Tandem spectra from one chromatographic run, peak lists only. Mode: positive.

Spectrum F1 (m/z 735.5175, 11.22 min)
# strong [over 25%]
184.0722 / 563.5025 / 564.5076 / 732.5504
# weak [up to 25%]
137.1304 / 185.0769 / 239.2367 / 251.2296 / 313.2738 / 325.2702 / 565.5211 / 566.5154 / 732.4568 / 733.5606

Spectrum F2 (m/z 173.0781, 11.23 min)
# strong [over 25%]
173.0774
# weak [up to 25%]
130.0593 / 131.9281 / 133.9314 / 134.0614 / 141.9590 / 149.9379 / 151.9449 / 160.0980 / 167.9685

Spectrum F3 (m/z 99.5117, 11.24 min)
# strong [over 25%]
87.0007 / 88.0048 / 97.0091
# weak [up to 25%]
87.0404 / 89.0015 / 97.9927 / 98.0046

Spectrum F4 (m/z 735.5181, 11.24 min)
# strong [over 25%]
184.0725 / 563.5029 / 564.5063 / 732.5552
# weak [up to 25%]
123.1160 / 125.0009 / 185.0746 / 233.2267 / 239.2361 / 251.2344 / 313.2734 / 325.2716 / 565.5068 / 733.5536

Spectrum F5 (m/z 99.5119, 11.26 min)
# strong [over 25%]
78.9997 / 88.0019 / 97.0089
# weak [up to 25%]
74.9375 / 89.0022 / 90.9474

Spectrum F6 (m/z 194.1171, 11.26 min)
# strong [over 25%]
135.0429 / 194.1151
# weak [up to 25%]
83.0467 / 129.9629 / 135.0221 / 150.0574 / 153.9434 / 175.0943

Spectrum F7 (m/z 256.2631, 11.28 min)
# strong [over 25%]
256.2602
# weak [up to 25%]
136.8671 / 191.9997 / 195.1400 / 203.8749 / 213.1058 / 222.8852 / 233.8556 / 233.8962 / 234.9402 / 239.1172 / 239.1483 / 245.1434 / 251.9095

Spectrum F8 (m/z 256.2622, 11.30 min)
# strong [over 25%]
256.2630
# weak [up to 25%]
83.0829 / 126.9660 / 132.9596 / 136.9858 / 139.0759 / 139.9952 / 172.0845 / 217.1510 / 219.1974 / 219.9149 / 232.9599 / 234.8675 / 251.9101

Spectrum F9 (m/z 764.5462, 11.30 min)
# strong [over 25%]
591.5374 / 592.5388
# weak [up to 25%]
149.1365 / 184.0746 / 353.2950 / 354.3117 / 577.5120 / 578.5161 / 589.5183 / 590.5208 / 593.5453 / 627.5338 / 760.5942 / 761.5761

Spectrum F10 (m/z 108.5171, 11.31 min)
# strong [over 25%]
98.0133
# weak [up to 25%]
85.0048 / 88.0102 / 98.9502

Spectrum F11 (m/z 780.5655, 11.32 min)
# strong [over 25%]
184.0726 / 591.5352
# weak [up to 25%]
124.9993 / 146.9804 / 185.0728 / 195.0023 / 198.9742 / 575.5004 / 589.5284 / 592.5407 / 604.5442 / 693.9887 / 721.4796 / 780.5568

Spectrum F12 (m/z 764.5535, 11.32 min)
# strong [over 25%]
184.0721 / 589.5173 / 591.5352 / 592.5396
# weak [up to 25%]
135.1142 / 185.0771 / 279.2670 / 563.5018 / 577.5183 / 578.5184 / 590.5181 / 593.5424 / 760.5784 / 761.5768

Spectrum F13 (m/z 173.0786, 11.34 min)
# strong [over 25%]
173.0796
# weak [up to 25%]
95.8830 / 113.0715 / 133.9276 / 138.9632 / 151.9417

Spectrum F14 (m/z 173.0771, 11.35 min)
# strong [over 25%]
173.0793
# weak [up to 25%]
93.9935 / 113.0398 / 117.0539 / 141.9586 / 149.9381 / 150.9427 / 156.1088 / 167.1014

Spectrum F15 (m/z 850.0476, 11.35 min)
# strong [over 25%]
808.0021 / 850.0434
# weak [up to 25%]
166.0824 / 231.0891 / 305.9774 / 415.2251 / 501.2498 / 563.5037 / 655.9713 / 675.9822 / 696.0068 / 807.4573 / 809.0032 / 847.4753

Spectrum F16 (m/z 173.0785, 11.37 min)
# strong [over 25%]
173.0778
# weak [up to 25%]
133.9324 / 154.9622 / 157.9757 / 167.9869

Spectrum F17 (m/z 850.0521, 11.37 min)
# strong [over 25%]
808.0012 / 808.9999 / 850.0449
# weak [up to 25%]
198.9747 / 245.9353 / 339.9387 / 579.1954 / 591.5125 / 603.4984 / 617.5661 / 779.4713 / 807.9094 / 809.0533 / 809.9890

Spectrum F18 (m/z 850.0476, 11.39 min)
# strong [over 25%]
808.0012 / 809.0115 / 850.0463
# weak [up to 25%]
371.1835 / 543.9673 / 581.1421 / 592.5370 / 675.9793 / 780.5234 / 788.5287 / 807.9180 / 830.4475 / 847.4550 / 848.5081

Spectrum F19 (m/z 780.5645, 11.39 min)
# strong [over 25%]
184.0718
# weak [up to 25%]
146.9803 / 185.0744 / 195.0036 / 198.9722 / 589.5161 / 591.5337 / 592.5386 / 593.5327 / 597.4939 / 604.5450 / 605.5513 / 613.5161 / 693.9964

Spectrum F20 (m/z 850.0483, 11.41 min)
# strong [over 25%]
808.0054 / 809.0076 / 850.0493
# weak [up to 25%]
147.1461 / 175.9862 / 198.9688 / 232.8770 / 234.9050 / 578.5283 / 675.9805 / 695.9732 / 807.9286 / 847.4706 / 848.5232

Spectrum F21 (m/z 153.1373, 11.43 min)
# strong [over 25%]
153.1362
# weak [up to 25%]
112.1125 / 135.9287

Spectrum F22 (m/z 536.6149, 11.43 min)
# strong [over 25%]
536.6139
# weak [up to 25%]
153.0080 / 165.0518 / 196.9421 / 270.3130 / 282.2809 / 300.2845 / 309.3339 / 366.0729 / 372.1040 / 413.8326 / 476.1924 / 518.3391 / 527.4948

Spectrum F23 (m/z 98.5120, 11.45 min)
# strong [over 25%]
77.9990 / 78.9996 / 87.0065 / 88.0008 / 97.0057

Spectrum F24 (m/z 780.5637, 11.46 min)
# strong [over 25%]
184.0732
# weak [up to 25%]
146.9819 / 185.0764 / 195.0015 / 198.9749 / 313.2710 / 589.5157 / 591.5315 / 592.5406 / 593.5414 / 604.5457 / 693.9891 / 721.4842 / 780.5590

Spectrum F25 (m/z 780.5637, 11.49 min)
# strong [over 25%]
184.0727 / 591.5312
# weak [up to 25%]
124.9978 / 146.9806 / 185.0780 / 195.0007 / 198.9742 / 589.5226 / 590.5203 / 592.5385 / 593.5371 / 604.5405 / 693.9973 / 721.4830

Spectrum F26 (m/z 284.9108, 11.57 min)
# strong [over 25%]
261.8945
# weak [up to 25%]
116.9714 / 136.0782 / 143.9523 / 153.0675 / 217.0804 / 231.8597 / 235.8956 / 238.8894 / 260.9504 / 262.8784 / 262.9292 / 263.8656 / 281.8992

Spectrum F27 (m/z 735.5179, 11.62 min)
# strong [over 25%]
184.0722 / 563.5038 / 564.5107
# weak [up to 25%]
185.0762 / 186.0753 / 233.2290 / 313.2719 / 314.2707 / 325.2711 / 326.2774 / 563.6188 / 565.5103 / 732.5511 / 733.5563

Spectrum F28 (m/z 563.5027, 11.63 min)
# strong [over 25%]
563.5032
# weak [up to 25%]
81.0307 / 125.1046 / 135.1133 / 233.2256 / 293.7038 / 310.3164 / 339.2460 / 385.0723 / 414.7726 / 482.3794 / 499.8004 / 504.3749 / 561.3943

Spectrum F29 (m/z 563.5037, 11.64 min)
# strong [over 25%]
563.5038
# weak [up to 25%]
95.0856 / 112.9807 / 138.1389 / 162.9037 / 166.1680 / 239.2456 / 246.0033 / 434.3213 / 498.8884 / 504.3724 / 513.6848 / 532.0026 / 561.3132

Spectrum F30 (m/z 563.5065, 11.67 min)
# strong [over 25%]
563.5027
# weak [up to 25%]
81.0733 / 83.0855 / 95.0865 / 100.1128 / 149.1393 / 179.1775 / 235.1669 / 251.9938 / 411.2905 / 418.7565 / 442.2061 / 561.3290 / 561.5086

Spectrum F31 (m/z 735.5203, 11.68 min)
# strong [over 25%]
184.0730 / 563.5027 / 564.5060 / 732.5557
# weak [up to 25%]
185.0730 / 239.2340 / 251.2346 / 313.2760 / 325.2712 / 549.4896 / 563.4039 / 565.5101 / 732.4749 / 733.5602

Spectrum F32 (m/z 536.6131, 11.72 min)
# strong [over 25%]
536.6131
# weak [up to 25%]
81.0645 / 221.1038 / 252.2693 / 282.2749 / 284.3341 / 402.2598 / 433.0964 / 449.2946 / 474.4218 / 533.3665 / 534.5757 / 534.5974 / 534.6373

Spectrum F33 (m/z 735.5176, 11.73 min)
# strong [over 25%]
184.0726 / 563.5045 / 564.5073
# weak [up to 25%]
125.0003 / 135.1158 / 185.0803 / 239.2367 / 251.2352 / 313.2787 / 325.2740 / 565.5137 / 732.5508 / 733.4826 / 733.5593

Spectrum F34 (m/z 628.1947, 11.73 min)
# strong [over 25%]
223.0625 / 285.0068 / 299.0617 / 355.0677 / 371.0999
# weak [up to 25%]
225.0407 / 266.9975 / 286.0079 / 297.0824 / 300.0616 / 356.0714 / 357.0686 / 372.1030 / 445.1241

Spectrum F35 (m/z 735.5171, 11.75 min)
# strong [over 25%]
184.0732 / 563.5036 / 564.5059
# weak [up to 25%]
185.0767 / 239.2374 / 251.2404 / 313.2731 / 325.2692 / 549.4870 / 565.5087 / 566.5062 / 732.5610 / 732.6210 / 733.5521

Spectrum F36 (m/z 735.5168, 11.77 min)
# strong [over 25%]
184.0726 / 563.5025 / 564.5073
# weak [up to 25%]
81.0701 / 185.0763 / 251.2322 / 313.2837 / 314.2821 / 325.2733 / 549.4861 / 565.5038 / 732.5566 / 733.4834 / 733.5565

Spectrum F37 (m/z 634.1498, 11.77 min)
# strong [over 25%]
372.1028 / 373.0992 / 374.1011 / 634.1528
# weak [up to 25%]
223.0598 / 227.0410 / 300.0612 / 301.0619 / 356.0692 / 357.0679 / 358.0694 / 371.1025 / 375.1006 / 448.1166

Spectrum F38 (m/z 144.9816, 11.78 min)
# strong [over 25%]
121.9641 / 131.9627 / 144.9796
# weak [up to 25%]
85.0373 / 87.0627 / 104.0449 / 116.9680 / 117.9788 / 120.9731 / 135.9871 / 137.9813

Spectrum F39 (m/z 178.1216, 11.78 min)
# strong [over 25%]
178.1240
# weak [up to 25%]
91.0330 / 116.9684 / 119.0482 / 120.0555 / 126.0881 / 135.9250 / 137.9214 / 149.0840 / 153.9427 / 154.9279 / 155.9765

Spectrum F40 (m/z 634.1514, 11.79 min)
# strong [over 25%]
224.0633 / 357.0663 / 358.0666 / 372.0995 / 373.1001 / 374.0992 / 634.1508
# weak [up to 25%]
223.0631 / 225.0643 / 287.0068 / 299.0623 / 301.0643 / 356.0679 / 448.1212

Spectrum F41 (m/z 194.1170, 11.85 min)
# strong [over 25%]
135.0455 / 194.1209
# weak [up to 25%]
136.0499 / 141.9463 / 152.1183 / 153.0788 / 173.9935 / 178.0928 / 179.1001

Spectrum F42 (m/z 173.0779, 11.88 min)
# strong [over 25%]
133.9286 / 173.0771
# weak [up to 25%]
126.9665 / 130.0583 / 132.9736 / 149.9393

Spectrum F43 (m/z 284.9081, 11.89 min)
# strong [over 25%]
233.8941 / 235.8962 / 261.8951
# weak [up to 25%]
115.0858 / 115.9661 / 126.9676 / 153.1245 / 221.8809 / 228.8582 / 243.8904 / 256.8842 / 263.8842 / 279.9059 / 283.2746

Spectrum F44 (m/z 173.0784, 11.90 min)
# strong [over 25%]
173.0786
# weak [up to 25%]
113.9370 / 130.0610 / 131.0720 / 133.9299 / 137.9609 / 151.0232

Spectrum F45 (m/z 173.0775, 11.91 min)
# strong [over 25%]
173.0763
# weak [up to 25%]
88.0415 / 130.0597 / 146.0707 / 151.9404

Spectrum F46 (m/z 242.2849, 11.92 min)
# strong [over 25%]
242.2866
# weak [up to 25%]
106.9500 / 156.0968 / 184.8822 / 192.8720 / 200.0643 / 205.1899 / 214.0603 / 225.8575 / 226.1839 / 230.8757

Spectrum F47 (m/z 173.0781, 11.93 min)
# strong [over 25%]
173.0766
# weak [up to 25%]
92.9646 / 109.0999 / 130.0574 / 140.9513 / 143.9564 / 151.9422 / 167.0058

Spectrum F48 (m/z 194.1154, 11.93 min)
# strong [over 25%]
135.0472 / 194.1152
# weak [up to 25%]
80.9460 / 89.0546 / 111.0909 / 119.9779 / 131.0685 / 135.9262 / 136.0047 / 136.0418 / 173.9489 / 174.9558 / 176.0669 / 190.9865

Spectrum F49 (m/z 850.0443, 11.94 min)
# strong [over 25%]
808.0015 / 850.0522
# weak [up to 25%]
305.9803 / 306.9746 / 335.9380 / 432.9487 / 563.9694 / 603.5046 / 675.9764 / 808.9929 / 810.0002 / 846.5345 / 847.4843 / 847.5464

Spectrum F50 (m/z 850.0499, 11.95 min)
# strong [over 25%]
808.0013 / 850.0472
# weak [up to 25%]
248.9164 / 305.9770 / 312.1512 / 563.5098 / 577.5079 / 675.9758 / 809.0060 / 810.0029 / 846.5174 / 847.4565 / 847.6050 / 847.7089

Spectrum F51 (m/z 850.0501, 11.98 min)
# strong [over 25%]
807.9976 / 850.0439
# weak [up to 25%]
245.9320 / 264.2670 / 305.9827 / 414.7176 / 431.9416 / 504.3513 / 597.3656 / 675.9805 / 676.9882 / 780.4856 / 809.0187 / 846.4967

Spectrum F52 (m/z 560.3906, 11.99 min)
# strong [over 25%]
560.3909
# weak [up to 25%]
81.0311 / 82.9472 / 95.0838 / 123.1144 / 163.1440 / 236.1233 / 239.2392 / 388.2438 / 449.2708 / 500.3716 / 501.3755 / 557.4423 / 557.5167

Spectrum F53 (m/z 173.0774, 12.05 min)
# strong [over 25%]
173.0777
# weak [up to 25%]
82.0638 / 83.0843 / 85.0436 / 130.0600 / 133.9316 / 149.9405 / 151.9423 / 154.1225 / 168.0814

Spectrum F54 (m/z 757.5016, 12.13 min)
# strong [over 25%]
184.0726 / 195.0019 / 757.4996
# weak [up to 25%]
125.0000 / 185.0758 / 197.0086 / 563.5009 / 564.5012 / 585.4852 / 589.5121 / 591.5356 / 603.4969 / 754.5355 / 755.4766

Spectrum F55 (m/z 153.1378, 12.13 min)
# strong [over 25%]
153.1359
# weak [up to 25%]
113.0969 / 135.0925 / 140.9527

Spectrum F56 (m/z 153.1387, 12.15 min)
# strong [over 25%]
153.1376
# weak [up to 25%]
111.0510

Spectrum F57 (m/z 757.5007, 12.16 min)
# strong [over 25%]
184.0725 / 195.0021 / 757.5024
# weak [up to 25%]
86.0967 / 124.9988 / 185.0763 / 196.0135 / 563.5026 / 564.5080 / 565.5137 / 585.4880 / 589.5109 / 755.5458 / 755.5955

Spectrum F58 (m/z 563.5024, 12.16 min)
# strong [over 25%]
563.5015
# weak [up to 25%]
83.0875 / 84.0885 / 95.0842 / 165.1644 / 299.3024 / 381.1141 / 479.2632 / 496.9609 / 522.8239 / 537.2160 / 560.5215 / 561.3366 / 561.3773

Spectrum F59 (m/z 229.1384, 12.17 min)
# strong [over 25%]
229.1389
# weak [up to 25%]
85.0365 / 119.9772 / 127.0528 / 129.9600 / 133.9732 / 142.9915 / 146.9609 / 163.9665 / 181.9766 / 184.8917 / 188.9629

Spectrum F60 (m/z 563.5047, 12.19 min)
# strong [over 25%]
563.5049
# weak [up to 25%]
95.0869 / 107.9682 / 135.1159 / 179.0641 / 252.1987 / 282.2859 / 299.3020 / 310.3121 / 381.3425 / 486.5093 / 543.0162 / 561.1174 / 561.4009

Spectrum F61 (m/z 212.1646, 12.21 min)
# strong [over 25%]
130.0818 / 212.1673
# weak [up to 25%]
111.0901 / 127.0340 / 131.0896 / 151.0499 / 153.0696 / 153.1624 / 165.1701 / 171.0808 / 187.9939

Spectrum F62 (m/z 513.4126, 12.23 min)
# strong [over 25%]
513.4105
# weak [up to 25%]
82.9493 / 89.0597 / 182.8928 / 228.2335 / 243.0158 / 243.9375 / 288.8175 / 316.1906 / 394.8805 / 428.9902 / 510.4411 / 510.5216 / 510.5950

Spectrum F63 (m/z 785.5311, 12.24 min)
# strong [over 25%]
184.0725 / 195.0024 / 785.5276
# weak [up to 25%]
176.9884 / 185.0761 / 196.0073 / 591.5486 / 592.5360 / 601.5217 / 613.5163 / 617.5471 / 618.5587 / 782.5714 / 783.5198

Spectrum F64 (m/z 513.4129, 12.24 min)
# strong [over 25%]
510.5833 / 513.4138
# weak [up to 25%]
258.3077 / 326.9061 / 335.2920 / 447.7480 / 455.6570 / 470.9852 / 495.4026 / 510.3449 / 510.3938 / 510.7426 / 511.3007 / 511.3996

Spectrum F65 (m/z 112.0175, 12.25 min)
# strong [over 25%]
88.0034 / 89.0012 / 97.0086 / 100.0116 / 106.0150
# weak [up to 25%]
79.9972 / 94.9976 / 97.1342 / 98.0091 / 99.0092 / 102.9457 / 107.0138 / 109.0212 / 110.0147

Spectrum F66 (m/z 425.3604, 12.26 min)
# strong [over 25%]
425.3599
# weak [up to 25%]
163.0142 / 209.0283 / 238.8814 / 239.2422 / 310.8356 / 312.8413 / 355.8246 / 364.7969 / 367.8409 / 375.8339 / 384.7510 / 411.7107 / 423.2681

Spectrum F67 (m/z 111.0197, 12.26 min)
# strong [over 25%]
88.0040 / 97.0093 / 106.0151 / 109.0180
# weak [up to 25%]
78.9998 / 87.0044 / 97.9474 / 98.0066 / 98.0669 / 100.0121 / 107.0126

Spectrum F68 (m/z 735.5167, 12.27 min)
# strong [over 25%]
184.0737 / 563.5026 / 564.5052
# weak [up to 25%]
123.1160 / 135.1155 / 239.2390 / 313.2690 / 325.2794 / 563.3943 / 565.5175 / 566.5131 / 732.5586 / 733.5529 / 735.5067

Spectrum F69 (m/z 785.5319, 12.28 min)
# strong [over 25%]
184.0731 / 195.0020 / 785.5385
# weak [up to 25%]
143.9384 / 185.0771 / 186.0802 / 589.5089 / 591.5436 / 592.5326 / 613.5220 / 617.5512 / 631.5118 / 782.5630 / 783.5072

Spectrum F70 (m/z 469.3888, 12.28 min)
# strong [over 25%]
467.5311 / 469.3903
# weak [up to 25%]
138.1275 / 168.8914 / 189.1193 / 193.0831 / 204.9981 / 251.2400 / 284.8102 / 312.8144 / 384.7463 / 385.7394 / 417.2234 / 466.5377

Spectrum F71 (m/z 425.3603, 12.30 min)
# strong [over 25%]
425.3578
# weak [up to 25%]
95.0823 / 115.0377 / 115.9632 / 121.0989 / 157.0788 / 164.0484 / 246.9570 / 293.1304 / 321.1779 / 339.7986 / 346.2113 / 372.8317 / 381.2030

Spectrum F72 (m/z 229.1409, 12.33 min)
# strong [over 25%]
229.1391
# weak [up to 25%]
80.9493 / 108.0542 / 116.9597 / 119.9738 / 129.9686 / 155.9754 / 163.9681 / 169.9383 / 184.8806 / 186.9747 / 201.9732 / 202.0919 / 216.1483

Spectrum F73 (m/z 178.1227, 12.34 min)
# strong [over 25%]
178.1200
# weak [up to 25%]
117.0653 / 119.0473 / 120.0509 / 121.0980 / 127.9665 / 135.9290 / 136.9283 / 137.0863 / 144.0446 / 153.9062 / 153.9382

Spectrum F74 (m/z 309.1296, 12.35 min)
# strong [over 25%]
309.1288
# weak [up to 25%]
121.0220 / 151.0605 / 154.0451 / 190.0169 / 201.1801 / 214.0759 / 218.1206 / 221.1177 / 222.8813 / 269.1277

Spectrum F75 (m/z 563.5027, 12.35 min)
# strong [over 25%]
561.3308 / 563.5042
# weak [up to 25%]
95.0871 / 99.1151 / 111.1157 / 113.1354 / 151.1437 / 245.9754 / 255.0670 / 400.1765 / 400.7350 / 560.5167 / 560.5884 / 561.3876

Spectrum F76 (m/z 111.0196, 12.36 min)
# strong [over 25%]
88.0047 / 97.0095 / 98.0066 / 106.0121 / 109.0184
# weak [up to 25%]
78.9996 / 83.9753 / 89.0011 / 90.0010 / 92.0046 / 100.0098 / 101.0051 / 109.0616 / 111.0212

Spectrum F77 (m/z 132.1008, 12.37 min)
# strong [over 25%]
86.0975 / 88.0063 / 97.0100 / 106.0118 / 111.0155 / 112.0166 / 132.1001
# weak [up to 25%]
82.0528 / 86.8634 / 98.0096 / 100.0153 / 108.9988 / 109.0186 / 120.0246

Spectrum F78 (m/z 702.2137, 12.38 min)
# strong [over 25%]
184.0758 / 223.0646 / 225.0445 / 285.0097 / 299.0605 / 301.0576 / 341.0180 / 355.0692 / 359.0240 / 361.0294 / 371.1004 / 445.1202 / 698.4464 / 698.9473

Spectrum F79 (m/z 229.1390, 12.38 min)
# strong [over 25%]
229.1429
# weak [up to 25%]
130.9756 / 145.9537 / 148.0901 / 153.1463 / 168.0655 / 186.1297 / 186.9729 / 189.1102 / 195.1347 / 198.9429 / 206.9872 / 211.1655 / 218.0756

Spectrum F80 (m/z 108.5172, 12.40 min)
# strong [over 25%]
78.9993 / 82.0621 / 89.0038 / 98.0128 / 102.9499

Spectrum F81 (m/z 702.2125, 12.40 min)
# strong [over 25%]
223.0620 / 225.0453 / 266.9986 / 285.0084 / 299.0601 / 355.0710 / 356.0679 / 359.0320 / 371.0988 / 372.1030 / 373.0968 / 429.0869 / 445.1161 / 446.1204

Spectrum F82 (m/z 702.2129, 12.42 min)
# strong [over 25%]
223.0624 / 225.0448 / 285.0097 / 297.0826 / 299.0607 / 355.0684 / 356.0704 / 359.0276 / 371.0997 / 372.1049 / 429.0883 / 445.1213
# weak [up to 25%]
300.0631 / 373.0967

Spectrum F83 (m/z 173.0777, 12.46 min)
# strong [over 25%]
173.0753
# weak [up to 25%]
85.0359 / 87.0571 / 103.0482 / 125.9634 / 133.9263 / 135.9687 / 141.9808 / 144.1024 / 147.0933 / 151.9401 / 153.9643 / 154.9532

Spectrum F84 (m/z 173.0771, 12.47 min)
# strong [over 25%]
173.0788
# weak [up to 25%]
151.9385 / 154.9626 / 169.9386

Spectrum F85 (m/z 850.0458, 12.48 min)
# strong [over 25%]
807.9991 / 809.0045 / 850.0500
# weak [up to 25%]
245.9348 / 371.1111 / 469.9605 / 543.9617 / 577.5176 / 655.9791 / 675.9899 / 779.4834 / 807.8710 / 808.4600 / 848.5334

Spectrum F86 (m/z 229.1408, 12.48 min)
# strong [over 25%]
211.1251 / 229.1387
# weak [up to 25%]
115.9622 / 119.9704 / 131.0883 / 142.9939 / 143.9921 / 148.0872 / 172.0464 / 186.9839 / 187.0589 / 200.1145 / 202.9699 / 227.1180

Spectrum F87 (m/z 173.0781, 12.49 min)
# strong [over 25%]
173.0758
# weak [up to 25%]
109.0997 / 117.1000 / 122.0701 / 128.0998 / 130.0602 / 133.9282 / 154.1188 / 155.0806

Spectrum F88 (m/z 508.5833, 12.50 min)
# strong [over 25%]
508.5829
# weak [up to 25%]
109.1011 / 167.1102 / 186.9386 / 195.1035 / 205.0445 / 216.9207 / 252.2960 / 257.3037 / 329.9039 / 384.7369 / 463.7989 / 464.8584 / 504.7335

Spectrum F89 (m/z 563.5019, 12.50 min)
# strong [over 25%]
563.5010
# weak [up to 25%]
109.0998 / 123.1153 / 179.0615 / 221.0423 / 221.2264 / 310.3090 / 327.3521 / 436.7828 / 479.8997 / 553.9722 / 561.2615 / 561.3240 / 561.3790

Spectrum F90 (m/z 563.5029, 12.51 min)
# strong [over 25%]
563.5059
# weak [up to 25%]
81.0630 / 111.1149 / 121.1019 / 161.1308 / 210.0941 / 226.0412 / 256.0891 / 281.2833 / 310.3035 / 476.0336 / 560.5195 / 561.3276 / 561.6729

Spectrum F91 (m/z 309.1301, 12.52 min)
# strong [over 25%]
270.2855 / 309.1284
# weak [up to 25%]
82.9432 / 116.9737 / 121.0279 / 129.0895 / 140.9956 / 141.1626 / 142.8945 / 220.9051 / 227.0936 / 237.1208 / 271.2488 / 287.0340

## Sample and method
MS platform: maXis
Run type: blank
Project: CalTech murine model autism study
